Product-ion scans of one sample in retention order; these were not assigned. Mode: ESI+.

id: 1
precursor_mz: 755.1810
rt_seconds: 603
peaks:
166.1306  9
187.1218  10
233.1712  9
290.1591  7
295.1979  7
409.9355  7
663.4526  10
685.4560  11
721.5012  10
749.1054  10
752.0208  8
752.5173  8
753.0195  37
753.1959  12
753.2762  100
753.4228  14
753.5176  65
755.1848  51

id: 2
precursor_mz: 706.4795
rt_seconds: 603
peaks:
147.1170  3
190.9025  3
197.1084  3
248.1646  3
383.1467  5
389.2558  4
409.2706  5
495.2703  5
497.3225  4
551.3205  4
608.3959  3
619.3980  3
663.4559  10
664.4597  3
670.4163  3
702.1833  4
704.4833  4
706.4834  100

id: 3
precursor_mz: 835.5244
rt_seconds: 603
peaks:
156.0943  5
173.0783  100
174.0790  9
337.9011  7
428.9410  4
506.3482  5
667.5026  5
706.1444  5
740.8423  5
784.1968  4
804.5558  4
831.8899  8
832.2239  14
832.5522  11
832.9222  6
833.2361  21
833.5776  11
833.9053  17

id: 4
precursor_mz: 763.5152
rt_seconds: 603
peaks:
101.0708  100
157.1017  8
206.1379  7
254.1755  9
336.0333  7
351.2133  13
364.2354  7
417.2739  8
453.3110  7
475.3073  8
706.1528  33
706.4804  14
706.8130  29
707.1320  7
707.8320  9
759.9039  8
760.2736  13
760.6563  9

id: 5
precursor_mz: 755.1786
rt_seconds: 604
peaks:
222.1164  12
222.9741  20
273.1628  13
323.2264  21
612.4426  12
660.5100  12
685.4380  26
686.4514  18
712.3897  14
719.5134  14
737.5179  13
750.5240  14
751.5168  21
753.0228  43
753.1827  15
753.2664  54
753.5178  75
755.1833  100

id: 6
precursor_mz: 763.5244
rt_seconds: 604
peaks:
98.0724  16
101.0713  100
101.1049  6
102.0734  9
271.1705  6
281.1918  11
312.2919  6
350.2115  7
387.2437  6
420.2906  6
552.2066  7
706.1533  8
706.4901  12
707.4448  7
740.1702  7
760.5314  7
761.2534  7
763.5246  6

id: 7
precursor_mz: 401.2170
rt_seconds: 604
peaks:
115.9648  11
117.9635  6
123.0428  5
192.1438  8
248.9648  5
263.0000  5
264.0258  8
278.0868  9
317.2055  7
345.2454  5
346.3087  6
352.6843  17
353.1823  11
353.2187  6
353.6790  13
354.1809  7
399.2381  11
399.3091  100

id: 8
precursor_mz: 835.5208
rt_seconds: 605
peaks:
171.0635  5
173.0787  100
174.0771  12
206.1477  4
248.1634  5
273.2084  5
351.2373  7
483.8137  5
612.4197  5
643.4203  6
796.8084  9
820.2786  6
831.5784  9
832.2306  14
832.9024  20
833.2347  20
833.5740  16
833.8918  8

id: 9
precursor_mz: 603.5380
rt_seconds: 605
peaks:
217.0782  8
226.0562  9
257.8564  11
269.0311  8
299.1667  8
302.6920  11
306.0862  12
311.3299  8
344.1684  8
385.0915  7
404.9737  7
415.2124  8
435.1989  8
600.0671  10
601.2957  11
601.4095  21
601.4397  22
603.5413  100

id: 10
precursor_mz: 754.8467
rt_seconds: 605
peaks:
101.0945  12
215.1533  12
282.2142  13
409.7971  15
430.0709  12
522.8281  11
525.3596  12
527.1234  12
535.6003  12
569.3921  14
677.4825  18
716.1085  13
732.8193  12
751.1686  12
751.5361  20
753.0212  32
753.2750  73
754.8456  100

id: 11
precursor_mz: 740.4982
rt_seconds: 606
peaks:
102.0788  9
108.0924  15
205.1329  8
224.1654  15
421.1809  10
505.3322  10
563.3631  9
641.4462  8
685.4346  25
713.9030  10
718.0050  8
723.6824  9
726.5381  8
726.7972  9
737.5123  11
738.5489  10
738.9813  8
740.5070  100

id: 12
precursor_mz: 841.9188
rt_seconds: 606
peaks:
175.1303  11
178.1301  12
297.1243  13
331.1856  14
391.2921  12
431.3099  14
438.7899  14
502.0541  12
539.3574  14
706.1384  13
754.0096  16
755.5071  14
800.0632  12
818.2244  13
818.5634  21
834.5981  13
838.2206  13
841.9127  100

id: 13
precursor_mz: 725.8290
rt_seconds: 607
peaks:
115.0750  4
235.1276  3
327.0750  3
495.2670  4
552.3307  5
663.4561  5
664.4535  4
685.4346  100
686.4401  49
687.4407  8
688.4334  3
722.4605  3
725.8248  13

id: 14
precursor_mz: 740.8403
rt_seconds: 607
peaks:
196.0550  20
286.0963  22
288.1930  22
315.2045  26
351.2214  21
428.3046  22
439.2446  24
466.3153  22
563.4003  27
592.7473  22
713.5405  24
737.2941  22
737.4647  29
738.5069  45
738.6807  21
739.0000  49
739.1713  22
740.8354  100

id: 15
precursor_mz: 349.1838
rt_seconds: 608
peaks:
113.0606  5
125.0579  5
209.0819  8
218.9926  5
227.0393  4
242.8342  3
300.9482  4
327.0779  3
330.1342  3
333.2005  3
347.1480  4
347.1792  16
347.3186  4
349.1841  100

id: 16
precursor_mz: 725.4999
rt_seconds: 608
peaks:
173.0807  6
200.0842  7
261.1255  6
328.2276  6
563.3723  8
607.3951  7
663.4577  12
664.4668  8
685.3593  7
685.4367  100
686.3903  9
686.4430  42
688.4606  6
721.5108  8
722.1644  10
722.2130  7
723.2780  8
725.4976  90

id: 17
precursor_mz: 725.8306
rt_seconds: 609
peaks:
175.1308  10
220.9607  10
228.8163  12
259.8591  10
273.1944  11
389.2565  9
473.8651  11
524.8481  12
561.3835  11
607.4002  13
685.4374  100
686.4432  51
687.4462  19
703.4431  12
722.8141  15
723.3085  18
723.4986  14
725.8335  75

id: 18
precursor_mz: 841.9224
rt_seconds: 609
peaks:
171.0311  8
173.0765  13
316.8418  10
458.3039  8
496.8201  8
554.3639  10
583.4052  9
669.7078  8
753.5884  8
754.0111  8
789.2094  15
797.0339  8
811.0584  8
838.2106  18
838.5862  17
839.8999  9
840.2747  11
841.9213  100

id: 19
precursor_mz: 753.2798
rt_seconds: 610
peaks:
157.1212  20
197.0828  20
217.1059  25
301.1901  18
323.1707  23
377.2395  22
447.3053  31
448.2876  23
546.3646  19
573.3573  19
688.4978  19
706.7808  18
728.4978  24
749.5063  30
749.7668  18
750.0500  22
751.5217  39
753.2763  100

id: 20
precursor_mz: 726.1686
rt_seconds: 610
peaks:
99.0843  15
117.0898  22
177.0863  15
179.1307  16
186.1230  15
447.2922  18
496.8299  17
496.9509  15
526.3325  26
584.9030  16
685.4357  100
686.3970  21
686.4612  34
687.4534  21
722.5164  16
723.5096  17
724.5008  28
726.1722  82

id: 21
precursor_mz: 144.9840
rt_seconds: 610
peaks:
121.9659  100
123.9657  3
131.9590  13
132.9630  4
144.9837  18

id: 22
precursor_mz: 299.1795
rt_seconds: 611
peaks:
141.0693  8
165.0738  10
253.1772  17
253.8749  6
258.0132  10
281.1035  5
283.1608  5
283.1847  7
297.2364  5
299.1840  100

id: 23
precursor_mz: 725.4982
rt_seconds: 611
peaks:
87.0433  11
108.0839  8
124.0374  8
215.1436  8
234.8342  7
461.5554  8
663.4642  9
664.4298  8
665.4652  10
685.4359  100
686.4379  38
689.4436  8
720.6609  9
722.8568  11
723.2909  8
723.5142  8
723.6899  10
725.4947  71

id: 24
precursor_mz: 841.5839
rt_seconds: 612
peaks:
137.0103  10
291.2193  13
325.1519  11
363.2553  10
364.9181  14
757.6892  15
772.4055  12
788.9185  11
804.4610  12
815.2012  12
837.5501  15
837.6273  11
837.8950  11
838.2031  14
838.3119  12
839.4155  11
839.9375  11
841.5808  100

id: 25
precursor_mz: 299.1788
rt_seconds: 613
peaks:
83.0847  11
116.9704  7
142.9721  6
235.1458  7
241.1784  7
242.1322  6
248.9901  6
284.1805  6
299.1827  100

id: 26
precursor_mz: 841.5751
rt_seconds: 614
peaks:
173.0806  9
213.1111  11
233.1713  7
248.0574  7
248.1660  8
248.8964  8
267.1740  7
349.9186  8
437.2623  7
446.3075  7
645.9949  8
676.3870  8
709.7648  9
791.0114  7
793.5319  7
838.2224  9
839.7701  7
841.5818  100

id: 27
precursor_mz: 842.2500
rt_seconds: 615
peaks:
87.0057  10
99.0832  10
281.1827  9
305.8730  17
350.7192  8
354.0790  10
376.2683  8
619.4072  10
670.4401  12
789.5071  8
836.0779  8
838.5486  9
838.5949  9
839.5771  8
839.8052  17
840.2567  16
840.5112  9
842.2507  100

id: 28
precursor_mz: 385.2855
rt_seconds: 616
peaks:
80.9479  15
81.0047  23
123.0477  27
135.0030  27
135.1125  16
165.1121  16
200.9539  26
203.0401  17
205.1479  19
211.7656  16
230.1830  16
235.1436  16
282.8456  25
287.1461  21
317.1343  19
333.2742  17
335.2028  20
383.2761  100

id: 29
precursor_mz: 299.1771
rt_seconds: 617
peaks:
85.0515  49
90.9790  54
148.9680  100
172.1095  60
184.0192  57
199.0765  100
253.1755  46
296.9925  60
297.1231  83
297.1759  91

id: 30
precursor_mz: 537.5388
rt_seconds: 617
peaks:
123.0433  6
177.0879  7
217.1067  9
250.1096  6
254.2488  7
268.9927  7
281.2904  14
282.1488  10
282.2784  100
283.2848  13
299.3035  25
300.3058  9
307.1783  9
363.1752  6
424.9742  6
426.8005  6
482.2695  7
537.5382  47

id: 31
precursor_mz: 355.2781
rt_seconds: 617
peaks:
109.0663  6
173.0780  5
174.0835  6
184.0069  7
256.0618  6
267.1189  6
300.0966  4
314.8674  5
353.1974  6
353.3564  15
355.2820  100

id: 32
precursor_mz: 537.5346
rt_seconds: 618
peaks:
133.0677  4
171.0684  4
198.0789  5
255.1141  7
281.2899  9
281.3260  4
282.2807  100
283.2798  28
299.3063  19
336.1752  5
356.0510  4
452.9578  4
461.2440  5
489.7918  5
513.0170  6
514.8580  5
535.3090  7
537.5301  54

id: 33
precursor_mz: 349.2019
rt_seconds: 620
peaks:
154.0793  100
191.0229  84
208.9260  68
221.1166  74
233.0741  68
251.1458  61
258.1415  61
280.9798  71
281.1185  64
333.1510  58
333.1955  64
336.2531  64
347.1846  64

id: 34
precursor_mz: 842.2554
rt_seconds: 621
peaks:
190.0945  14
331.2132  9
445.2728  12
449.0338  12
728.8783  9
737.5070  9
759.3430  10
789.5536  10
795.5574  11
796.7878  14
826.5776  9
837.9025  12
837.9462  9
838.2277  26
838.5765  42
839.2135  10
840.3214  14
842.2479  100

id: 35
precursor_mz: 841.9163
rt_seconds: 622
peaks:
81.0310  11
132.9812  6
139.0696  6
154.0581  6
186.1249  8
293.1826  8
306.7408  8
311.0539  7
784.2019  11
797.3018  12
837.5836  11
837.9007  13
837.9661  8
838.2565  16
838.5877  15
839.5763  10
840.2693  11
841.9127  100

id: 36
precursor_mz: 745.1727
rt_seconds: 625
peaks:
118.0758  7
157.1025  7
186.1229  9
188.9740  8
205.0538  8
215.1423  10
340.9641  7
342.2661  7
467.3037  10
496.3302  14
552.3765  8
575.2756  7
648.7818  9
703.4205  8
709.4913  8
725.4967  13
738.8450  12
745.1791  100

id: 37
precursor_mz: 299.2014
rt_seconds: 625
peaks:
107.9638  73
111.0798  76
148.9689  76
150.1286  70
184.8910  48
231.0623  58
275.0148  55
283.1685  100
297.1001  82
297.2209  58

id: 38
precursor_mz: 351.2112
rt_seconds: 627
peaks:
141.0695  6
151.0682  4
179.0639  6
181.0889  5
183.0535  5
188.0830  7
209.1058  4
281.1331  5
287.0323  5
293.1855  7
334.2115  5
349.1160  4
349.1853  100
351.2113  82
